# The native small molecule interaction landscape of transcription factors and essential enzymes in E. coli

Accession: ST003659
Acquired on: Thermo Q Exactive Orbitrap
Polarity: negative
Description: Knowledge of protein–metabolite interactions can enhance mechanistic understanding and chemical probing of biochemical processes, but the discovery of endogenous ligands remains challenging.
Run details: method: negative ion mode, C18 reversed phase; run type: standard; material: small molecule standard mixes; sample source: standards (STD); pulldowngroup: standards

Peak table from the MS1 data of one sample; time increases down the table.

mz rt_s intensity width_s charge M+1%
319.097 391 3.4e4 16 - -
514.892 391 3.3e4 14 - -
423.276 391 3.3e4 9 - -
499.363 392 1.2e5 12 - -
661.526 392 1.0e5 11 1 51
427.172 392 9.8e4 12 - -
675.541 392 9.3e4 12 1 49
627.555 392 8.9e4 8 - -
585.396 392 8.6e4 6 - -
493.169 392 8.3e4 13 - -
404.161 392 8.3e4 7 - -
725.382 392 8.0e4 5 - -
633.117 392 7.0e4 8 - -
449.165 392 6.4e4 9 - -
551.431 392 6.1e4 27 - -
301.238 392 5.9e4 11 - -
645.105 392 5.8e4 7 - -
563.168 392 5.6e4 11 - -
713.093 392 5.2e4 7 - -
387.310 392 5.2e4 6 - -
631.156 392 4.9e4 6 - -
343.212 392 4.6e4 34 - -
450.302 392 4.3e4 31 - -
482.429 392 4.0e4 11 - -
459.223 392 4.0e4 42 - -
483.262 392 3.6e4 29 - -
353.137 392 3.1e4 8 - -
327.217 392 3.0e4 32 - -
425.183 393 1.1e5 11 - -
511.136 393 1.1e5 10 - -
601.442 393 1.1e5 6 - -
731.400 393 9.8e4 8 - -
527.181 393 9.6e4 13 - -
647.134 393 9.6e4 7 - -
403.162 393 8.2e4 11 - -
421.368 393 7.5e4 13 - -
579.446 393 7.3e4 5 - -
381.178 393 7.2e4 14 - -
359.184 393 5.7e4 6 - -
487.153 393 5.7e4 6 - -
